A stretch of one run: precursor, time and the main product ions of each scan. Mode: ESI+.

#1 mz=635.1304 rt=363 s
m/z       intensity
===================
635.1298  1.00
633.4496  0.09
633.1432  0.03
618.1216  0.03
360.0253  0.02
357.0550  0.05
355.0650  0.02

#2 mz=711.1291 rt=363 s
m/z       intensity
===================
711.1307  1.00
537.4897  0.07
523.4705  0.16
417.1337  0.06
302.1052  0.05
284.1493  0.07
231.0623  0.07
201.1009  0.14
199.1579  0.05
194.9812  0.05
86.0598   0.09

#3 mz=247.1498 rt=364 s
m/z       intensity
===================
165.0891  0.07
154.0468  0.29
153.0437  0.07
148.0595  0.24
137.0339  0.06
124.0572  1.00
120.0491  0.26
107.0280  0.08
103.0229  0.07
98.0258   0.07
70.0265   0.10

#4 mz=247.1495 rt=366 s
m/z       intensity
===================
165.0893  0.05
154.0483  0.17
148.0608  0.27
125.0608  0.06
124.0572  1.00
120.0497  0.27
107.0287  0.13
98.0260   0.10
70.0278   0.05

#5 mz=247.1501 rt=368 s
m/z       intensity
===================
189.0935  0.03
165.0907  0.03
154.0466  0.18
153.0404  0.04
148.0613  0.22
125.0449  0.03
124.0573  1.00
120.0500  0.11
107.0273  0.06
103.0228  0.05
98.0281   0.08
70.0267   0.05

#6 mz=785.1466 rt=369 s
m/z       intensity
===================
785.1506  1.00
593.5496  0.07
355.0710  0.03
194.9807  0.14
184.0539  0.04

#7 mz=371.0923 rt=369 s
m/z       intensity
===================
355.0594  0.07
303.0059  0.13
301.0473  0.08
300.0498  0.12
299.0484  0.45
286.9939  0.18
285.9966  0.18
284.9956  1.00
283.0164  0.12
281.0362  0.12
269.9643  0.07
268.9633  0.28
267.9837  0.09
266.9843  0.49
167.0316  0.10
149.0181  0.09
91.0227   0.07
73.0091   0.21

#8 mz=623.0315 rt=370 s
m/z       intensity
===================
623.0314  0.95
558.0159  0.33
541.0060  0.09
540.0040  1.00
478.9814  0.04
477.9846  0.38
475.9897  0.22
457.9790  0.05
455.9823  0.22
415.9651  0.13
413.9709  0.12
395.9593  0.04
393.9634  0.22
353.9446  0.04
351.9515  0.08
331.9432  0.12
289.9286  0.06
287.9353  0.05

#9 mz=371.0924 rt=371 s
m/z       intensity
===================
355.0581  0.06
303.0074  0.11
301.0454  0.07
300.0503  0.10
299.0486  0.37
286.9929  0.13
285.9966  0.22
284.9956  1.00
283.0165  0.14
281.0367  0.14
269.9634  0.09
268.9638  0.34
267.9843  0.10
266.9839  0.45
167.0312  0.11
149.0186  0.11
91.0227   0.10
73.0086   0.23

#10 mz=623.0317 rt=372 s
m/z       intensity
===================
623.0316  0.94
558.0146  0.34
541.0082  0.08
540.0033  1.00
477.9852  0.40
475.9897  0.24
457.9783  0.08
455.9808  0.19
415.9648  0.14
413.9709  0.17
395.9604  0.05
393.9632  0.25
373.9551  0.06
353.9458  0.07
351.9491  0.10
331.9430  0.12
290.9137  0.05
289.9303  0.10

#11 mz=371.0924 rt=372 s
m/z       intensity
===================
303.0059  0.09
301.0482  0.07
300.0503  0.11
299.0490  0.46
286.9932  0.15
285.9961  0.23
284.9957  1.00
283.0165  0.17
281.0377  0.14
269.9640  0.10
268.9644  0.40
267.9842  0.10
266.9836  0.48
225.0248  0.07
167.0313  0.11
149.0184  0.11
91.0228   0.09
73.0087   0.27

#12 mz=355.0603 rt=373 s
m/z       intensity
===================
355.0623  0.10
353.1492  0.05
303.0082  0.09
286.9940  0.17
285.9939  0.18
284.9961  1.00
270.9585  0.06
269.9627  0.08
268.9659  0.38
266.9838  0.55
250.9514  0.10
91.0222   0.06
73.0093   0.30

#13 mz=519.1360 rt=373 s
m/z       intensity
===================
415.0285  0.08
359.0179  0.09
346.9646  0.07
345.9663  0.08
344.9654  0.27
326.9532  0.13
301.0490  0.17
300.0499  0.29
299.0489  1.00
283.0215  0.10
282.0370  0.08
281.0363  0.35
239.0776  0.08
225.0243  0.14
167.0315  0.36
150.0186  0.08
149.0182  0.31
147.0395  0.14

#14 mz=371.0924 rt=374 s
m/z       intensity
===================
355.0605  0.07
303.0078  0.12
300.0483  0.10
299.0486  0.41
286.9937  0.15
285.9964  0.22
284.9958  1.00
283.0175  0.15
281.0374  0.13
269.9643  0.10
268.9635  0.35
267.9835  0.11
266.9839  0.46
225.0237  0.07
167.0312  0.08
149.0188  0.10
91.0221   0.09
73.0088   0.30

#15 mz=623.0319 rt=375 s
m/z       intensity
===================
623.0320  0.95
558.0150  0.33
541.0056  0.10
540.0040  1.00
478.9854  0.04
477.9850  0.39
475.9883  0.22
457.9785  0.05
455.9827  0.19
415.9656  0.16
413.9706  0.12
395.9580  0.04
393.9634  0.22
353.9492  0.04
351.9499  0.08
331.9433  0.12
291.9274  0.04
289.9295  0.06

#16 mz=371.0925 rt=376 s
m/z       intensity
===================
368.4120  0.14
355.0592  0.10
303.0046  0.13
300.0504  0.13
299.0482  0.33
286.9898  0.13
285.9978  0.19
284.9946  1.00
284.0161  0.10
283.0161  0.23
281.0334  0.12
270.9621  0.06
268.9627  0.34
267.9890  0.17
266.9844  0.33
250.9523  0.16
167.0305  0.17
73.0085   0.25

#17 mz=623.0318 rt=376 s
m/z       intensity
===================
623.0319  0.89
558.0162  0.31
541.0065  0.08
540.0034  1.00
477.9853  0.35
475.9891  0.21
457.9802  0.06
455.9832  0.18
415.9668  0.14
413.9706  0.11
393.9633  0.21
373.9569  0.05
353.9437  0.04
351.9500  0.08
331.9426  0.13
290.9150  0.04
289.9306  0.06
269.9226  0.04

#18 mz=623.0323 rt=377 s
m/z       intensity
===================
623.0316  0.85
558.0146  0.30
541.0072  0.10
540.0041  1.00
477.9853  0.38
475.9889  0.22
457.9796  0.07
455.9824  0.17
415.9652  0.13
413.9696  0.14
395.9607  0.04
393.9625  0.24
373.9565  0.04
353.9460  0.05
351.9500  0.07
331.9429  0.11
329.9456  0.05
289.9305  0.07

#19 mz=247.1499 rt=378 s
m/z       intensity
===================
172.0864  0.05
165.0879  0.11
154.0488  0.09
148.0607  0.26
125.0621  0.05
124.0574  1.00
120.0510  0.28
107.0285  0.11
83.0224   0.05

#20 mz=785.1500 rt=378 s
m/z       intensity
===================
785.1506  1.00
783.1835  0.01
595.5581  0.01
593.5522  0.03
416.0364  0.02
415.0265  0.02
360.0168  0.01
359.0226  0.01
355.0604  0.02
299.0456  0.02
224.0459  0.01
223.0481  0.01
194.9807  0.07
184.0501  0.02
167.0324  0.01

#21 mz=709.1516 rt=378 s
m/z       intensity
===================
709.1498  1.00
707.1765  0.02
537.4800  0.01
431.0845  0.01
357.0596  0.03
356.0641  0.02
355.0583  0.02
301.0464  0.02
300.0506  0.02
299.0493  0.04
286.9983  0.01
284.9972  0.01
225.0439  0.02
224.0466  0.02
223.0481  0.02

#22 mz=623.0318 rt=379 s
m/z       intensity
===================
623.0319  0.84
558.0157  0.34
541.0059  0.10
540.0038  1.00
477.9856  0.40
475.9890  0.24
457.9767  0.07
455.9829  0.22
415.9669  0.14
413.9709  0.16
393.9630  0.25
373.9554  0.05
353.9466  0.04
351.9501  0.10
331.9432  0.14
289.9289  0.08
287.9350  0.05
269.9218  0.05

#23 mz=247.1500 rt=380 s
m/z       intensity
===================
165.0895  0.05
154.0479  0.14
148.0604  0.21
125.0600  0.05
124.0569  1.00
120.0501  0.19
107.0284  0.09
98.0265   0.04
83.0258   0.04

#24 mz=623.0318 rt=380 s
m/z       intensity
===================
623.0314  0.87
558.0143  0.35
541.0049  0.10
540.0037  1.00
477.9845  0.39
475.9897  0.23
457.9776  0.07
455.9825  0.22
415.9642  0.14
413.9691  0.16
393.9626  0.26
373.9555  0.05
353.9460  0.05
351.9506  0.10
331.9424  0.11
329.9466  0.05
289.9296  0.09
269.9225  0.05

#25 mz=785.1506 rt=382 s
m/z       intensity
===================
785.1491  1.00
783.1750  0.01
767.1428  0.01
593.5515  0.02
417.0284  0.01
416.0377  0.01
361.0193  0.01
360.0193  0.02
359.0193  0.02
357.0594  0.01
356.0647  0.01
355.0565  0.01
299.0525  0.01
284.9984  0.01
225.0255  0.01
223.0434  0.02
194.9808  0.04
184.0500  0.02

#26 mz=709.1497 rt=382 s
m/z       intensity
===================
709.1496  1.00
707.1802  0.03
691.1343  0.01
431.0788  0.02
381.2875  0.01
361.0214  0.02
359.0132  0.01
358.0644  0.02
357.0597  0.05
356.0597  0.04
355.0573  0.04
301.0468  0.02
300.0488  0.02
299.0481  0.02
284.9957  0.01
225.0244  0.02
224.0447  0.01
223.0466  0.02

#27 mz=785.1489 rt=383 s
m/z       intensity
===================
785.1497  1.00
782.2086  0.01
767.1384  0.02
759.0088  0.01
593.5504  0.02
417.0261  0.02
415.0314  0.01
361.0218  0.01
360.0204  0.01
359.0161  0.02
358.0401  0.01
357.0441  0.01
356.0586  0.01
355.0555  0.01
194.9804  0.07
184.0527  0.02

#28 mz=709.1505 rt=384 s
m/z       intensity
===================
709.1490  1.00
707.3621  0.01
707.1792  0.02
705.5129  0.03
537.4918  0.01
523.4695  0.01
431.0841  0.02
430.0833  0.01
361.0173  0.01
358.0579  0.01
357.0559  0.07
356.0603  0.03
355.0612  0.02
301.0462  0.02
299.0479  0.02
286.9912  0.01
224.0457  0.01
223.0415  0.03

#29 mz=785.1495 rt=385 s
m/z       intensity
===================
785.1523  1.00
783.1769  0.17
594.5464  0.04
359.0191  0.05
194.9823  0.20
184.0520  0.10

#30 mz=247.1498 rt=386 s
m/z       intensity
===================
165.0883  0.14
154.0478  0.14
153.0398  0.04
148.0589  0.27
124.0575  1.00
120.0496  0.14
107.0264  0.05
98.0255   0.07
83.0247   0.03

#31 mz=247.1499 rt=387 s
m/z       intensity
===================
206.1186  0.03
165.0879  0.08
154.0475  0.09
149.0546  0.03
148.0599  0.34
125.0593  0.06
124.0568  1.00
120.0509  0.22
107.0262  0.07
103.0205  0.03
98.0276   0.06
83.0241   0.08
70.0288   0.03
65.9947   0.04

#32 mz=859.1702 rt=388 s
m/z       intensity
===================
859.1691  1.00
857.2046  0.02
739.4514  0.02
565.5146  0.02
475.9943  0.02
420.9951  0.02
355.0590  0.05
285.0005  0.02
283.0064  0.03

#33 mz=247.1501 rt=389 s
m/z       intensity
===================
245.1145  0.03
206.1182  0.03
172.0881  0.02
165.0871  0.05
154.0470  0.04
153.0387  0.03
149.0612  0.03
148.0594  0.22
125.0600  0.05
124.0575  1.00
120.0505  0.17
107.0285  0.12
103.0227  0.03
98.0268   0.09

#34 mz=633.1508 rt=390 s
m/z       intensity
===================
633.1497  1.00
373.0914  0.03
361.0165  0.04
358.0583  0.05
357.0594  0.16
356.0606  0.07
355.0598  0.09
301.0468  0.06
300.0511  0.03
299.0498  0.06
286.9944  0.05
285.9977  0.03
284.9959  0.06
227.0228  0.03
225.0399  0.04
225.0277  0.04
224.0452  0.04
223.0450  0.08

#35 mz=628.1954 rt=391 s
m/z       intensity
===================
429.0826  0.08
371.0922  0.18
360.0201  0.09
359.0193  0.25
357.0583  0.20
356.0608  0.38
355.0601  1.00
301.0471  0.09
300.0501  0.16
299.0488  0.50
285.9969  0.11
284.9956  0.42
281.0368  0.13
266.9838  0.11
225.0248  0.29
224.0465  0.12
223.0451  0.53
73.0089   0.08

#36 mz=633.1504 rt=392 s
m/z       intensity
===================
633.1495  1.00
373.0894  0.04
361.0168  0.05
359.0195  0.03
358.0586  0.05
357.0580  0.18
356.0606  0.09
355.0599  0.11
301.0467  0.09
300.0501  0.05
299.0495  0.08
286.9934  0.07
285.9956  0.05
284.9958  0.08
227.0224  0.04
225.0307  0.06
224.0459  0.05
223.0448  0.10

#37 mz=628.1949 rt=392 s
m/z       intensity
===================
429.0824  0.08
371.0918  0.17
360.0193  0.10
359.0186  0.26
357.0582  0.21
356.0607  0.41
355.0599  1.00
341.0081  0.08
300.0493  0.16
299.0486  0.50
285.9969  0.13
284.9959  0.43
281.0367  0.13
266.9843  0.12
225.0248  0.30
224.0457  0.12
223.0446  0.52
167.0310  0.08

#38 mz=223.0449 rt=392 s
m/z       intensity
===================
214.9661  0.04
210.9897  0.08
209.9929  0.10
208.9916  1.00
208.0132  0.07
207.0124  0.70
198.9699  0.03
196.9542  0.05
194.9719  0.02
192.9767  0.05
191.9797  0.06
190.9796  0.61
188.9994  0.05
178.9413  0.02
169.0107  0.09
150.9973  0.07
132.9854  0.04
73.0086   0.05

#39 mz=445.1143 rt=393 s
m/z       intensity
===================
361.0179  0.23
360.0195  0.32
359.0181  1.00
343.9884  0.10
342.9895  0.21
342.0073  0.10
341.0061  0.29
324.9751  0.18
299.0490  0.15
226.0248  0.16
225.0232  0.73
207.0109  0.15
167.0315  0.55
150.0183  0.13
149.0185  0.60
147.0391  0.22
91.0230   0.11
73.0089   0.29

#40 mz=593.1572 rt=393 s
m/z       intensity
===================
418.9889  0.21
400.9771  0.11
357.0576  0.21
356.0608  0.38
355.0595  1.00
300.0491  0.19
299.0488  0.58
286.9933  0.16
285.9956  0.27
284.9958  0.97
281.0369  0.14
266.9840  0.30
240.0782  0.13
239.0775  0.50
221.0654  0.20
167.0315  0.23
149.0182  0.25
73.0087   0.20

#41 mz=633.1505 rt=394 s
m/z       intensity
===================
633.1500  1.00
373.0901  0.03
361.0172  0.05
358.0579  0.05
357.0581  0.18
356.0609  0.09
355.0603  0.10
301.0464  0.08
300.0495  0.05
299.0492  0.07
286.9939  0.06
285.9961  0.04
284.9960  0.07
227.0225  0.04
225.0280  0.06
224.0453  0.04
223.0449  0.09
73.0087   0.03

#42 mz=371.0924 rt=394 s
m/z       intensity
===================
355.0591  0.05
303.0075  0.10
301.0457  0.06
300.0490  0.10
299.0487  0.41
286.9936  0.16
285.9956  0.21
284.9954  1.00
283.0167  0.13
281.0372  0.13
269.9648  0.07
268.9639  0.32
267.9847  0.10
266.9840  0.38
167.0313  0.12
149.0181  0.08
91.0223   0.08
73.0086   0.23

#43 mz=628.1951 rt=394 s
m/z       intensity
===================
429.0826  0.09
371.0916  0.16
360.0193  0.10
359.0189  0.27
357.0580  0.21
356.0608  0.40
355.0600  1.00
341.0081  0.08
300.0495  0.15
299.0487  0.53
285.9962  0.12
284.9958  0.45
281.0368  0.14
266.9836  0.13
225.0246  0.32
224.0454  0.12
223.0448  0.50
73.0088   0.08

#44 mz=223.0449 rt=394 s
m/z       intensity
===================
214.9662  0.05
210.9884  0.08
209.9924  0.10
208.9917  1.00
208.0131  0.07
207.0120  0.63
196.9540  0.05
194.9747  0.02
192.9771  0.04
191.9802  0.07
190.9791  0.62
188.9987  0.02
170.9891  0.03
169.0110  0.09
162.9444  0.03
150.9981  0.07
132.9848  0.03
73.0089   0.05

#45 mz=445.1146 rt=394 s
m/z       intensity
===================
361.0170  0.18
360.0197  0.28
359.0186  1.00
343.9872  0.10
342.9907  0.21
342.0065  0.12
341.0076  0.37
324.9764  0.25
299.0482  0.13
226.0245  0.13
225.0244  0.71
207.0116  0.14
168.0317  0.13
167.0308  0.62
150.0201  0.10
149.0184  0.66
147.0393  0.25
73.0090   0.24

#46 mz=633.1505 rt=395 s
m/z       intensity
===================
633.1498  1.00
361.0172  0.06
358.0584  0.06
357.0582  0.20
356.0609  0.10
355.0601  0.12
301.0467  0.09
300.0489  0.06
299.0489  0.09
286.9932  0.07
285.9962  0.05
284.9964  0.08
227.0228  0.04
225.0388  0.07
225.0268  0.07
224.0456  0.04
223.0447  0.10
73.0089   0.04

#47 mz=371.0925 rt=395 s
m/z       intensity
===================
355.0597  0.07
303.0074  0.11
301.0461  0.08
300.0490  0.11
299.0485  0.43
286.9931  0.16
285.9948  0.19
284.9959  1.00
283.0170  0.16
281.0384  0.15
268.9648  0.30
267.9852  0.10
266.9836  0.48
225.0254  0.08
167.0309  0.12
149.0184  0.10
91.0221   0.10
73.0086   0.24

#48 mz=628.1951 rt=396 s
m/z       intensity
===================
429.0824  0.08
371.0919  0.16
360.0190  0.09
359.0190  0.27
357.0580  0.19
356.0608  0.42
355.0599  1.00
341.0079  0.09
300.0493  0.16
299.0489  0.50
285.9966  0.11
284.9958  0.47
281.0368  0.15
266.9838  0.15
225.0247  0.31
224.0456  0.12
223.0449  0.52
73.0088   0.09

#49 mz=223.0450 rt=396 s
m/z       intensity
===================
214.9666  0.04
210.9889  0.13
209.9918  0.13
208.9919  1.00
208.0130  0.08
207.0121  0.72
196.9542  0.06
194.9739  0.03
192.9770  0.06
191.9806  0.07
190.9792  0.69
188.9994  0.05
178.9419  0.02
169.0107  0.09
164.9608  0.02
150.9975  0.07
132.9846  0.04
73.0085   0.06

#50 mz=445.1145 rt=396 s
m/z       intensity
===================
361.0164  0.15
360.0183  0.34
359.0183  1.00
343.9871  0.14
342.9881  0.33
342.0066  0.13
341.0071  0.41
324.9730  0.27
299.0486  0.13
226.0247  0.18
225.0240  0.85
207.0118  0.16
168.0321  0.13
167.0308  0.79
150.0182  0.12
149.0184  0.65
147.0385  0.24
73.0087   0.38

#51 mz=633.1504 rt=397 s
m/z       intensity
===================
633.1494  1.00
373.0893  0.04
361.0172  0.06
358.0586  0.06
357.0583  0.23
356.0609  0.11
355.0591  0.13
301.0464  0.11
300.0494  0.06
299.0483  0.10
286.9938  0.09
285.9962  0.05
284.9951  0.09
227.0224  0.05
225.0282  0.08
224.0457  0.06
223.0450  0.12
73.0087   0.04

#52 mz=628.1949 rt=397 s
m/z       intensity
===================
429.0826  0.08
371.0912  0.16
360.0199  0.09
359.0186  0.28
357.0577  0.20
356.0604  0.40
355.0596  1.00
341.0080  0.08
300.0492  0.19
299.0487  0.56
285.9967  0.13
284.9955  0.50
281.0363  0.15
266.9839  0.14
225.0248  0.35
224.0458  0.14
223.0448  0.56
73.0086   0.10

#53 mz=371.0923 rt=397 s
m/z       intensity
===================
368.4149  0.06
303.0102  0.09
300.0452  0.14
299.0482  0.47
286.9952  0.16
285.9962  0.18
284.9962  1.00
283.0164  0.20
281.0368  0.12
270.9582  0.06
269.9598  0.06
268.9645  0.35
267.9845  0.10
266.9837  0.52
167.0293  0.11
149.0191  0.09
91.0219   0.10
73.0093   0.26

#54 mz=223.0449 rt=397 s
m/z       intensity
===================
214.9626  0.05
210.9878  0.10
209.9913  0.11
208.9920  1.00
208.0188  0.05
207.0127  0.82
198.9711  0.04
196.9531  0.03
194.9758  0.04
191.9790  0.05
190.9788  0.50
178.9428  0.05
169.0104  0.08
164.9642  0.03
150.9960  0.06
118.9678  0.03
91.0219   0.05
73.0082   0.09

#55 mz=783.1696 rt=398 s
m/z       intensity
===================
783.1699  1.00
431.0804  0.03
429.0783  0.02
361.0185  0.03
359.0196  0.02
358.0586  0.02
357.0609  0.07
356.0600  0.07
355.0594  0.08
301.0456  0.05
300.0481  0.03
299.0487  0.04
284.9911  0.02
227.0249  0.02
225.0390  0.04
224.0453  0.03
223.0446  0.07
194.9802  0.04

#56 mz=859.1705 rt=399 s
m/z       intensity
===================
859.1684  1.00
565.5184  0.01
420.9876  0.02
417.0251  0.02
416.0328  0.04
415.0305  0.02
372.0979  0.02
361.0180  0.03
360.0206  0.02
359.0217  0.05
358.0435  0.01
357.0394  0.03
355.0596  0.03
346.9622  0.01
299.0403  0.01
286.9902  0.02
225.0431  0.02
223.0473  0.03

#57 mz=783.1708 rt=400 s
m/z       intensity
===================
783.1700  1.00
431.0813  0.04
429.0842  0.03
361.0148  0.02
360.0208  0.02
359.0186  0.03
357.0583  0.09
356.0603  0.07
355.0597  0.09
301.0480  0.03
300.0488  0.03
299.0495  0.06
284.9959  0.02
281.0364  0.02
225.0289  0.04
224.0460  0.02
223.0452  0.08
194.9815  0.02

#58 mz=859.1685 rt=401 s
m/z       intensity
===================
859.1687  1.00
857.1878  0.02
417.0314  0.02
416.0259  0.02
415.0261  0.02
361.0160  0.02
360.0237  0.03
359.0190  0.05
358.0482  0.02
357.0371  0.03
356.0631  0.02
355.0607  0.03
341.0098  0.01
301.0425  0.01
299.0471  0.01
239.0766  0.01
225.0233  0.01
223.0467  0.02

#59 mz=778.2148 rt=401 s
m/z       intensity
===================
430.0819  0.08
429.0822  0.27
373.0761  0.07
372.0954  0.09
371.0928  0.13
360.0184  0.07
359.0189  0.30
357.0584  0.21
356.0612  0.33
355.0602  1.00
301.0485  0.09
300.0494  0.10
299.0491  0.43
284.9973  0.18
281.0381  0.11
225.0250  0.20
224.0447  0.11
223.0445  0.48

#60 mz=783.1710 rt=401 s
m/z       intensity
===================
783.1703  1.00
431.0815  0.04
429.0809  0.02
361.0165  0.03
360.0200  0.02
359.0195  0.03
358.0569  0.02
357.0585  0.09
356.0604  0.05
355.0602  0.07
301.0472  0.03
300.0469  0.03
299.0488  0.05
284.9980  0.02
225.0401  0.02
224.0443  0.03
223.0441  0.05
194.9805  0.03

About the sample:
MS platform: impact HD
Study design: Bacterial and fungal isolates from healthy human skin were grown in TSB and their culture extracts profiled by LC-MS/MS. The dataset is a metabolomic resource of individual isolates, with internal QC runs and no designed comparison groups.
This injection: run type: pooled QC
Study: Human Skin Microbiome Isolates
Accession: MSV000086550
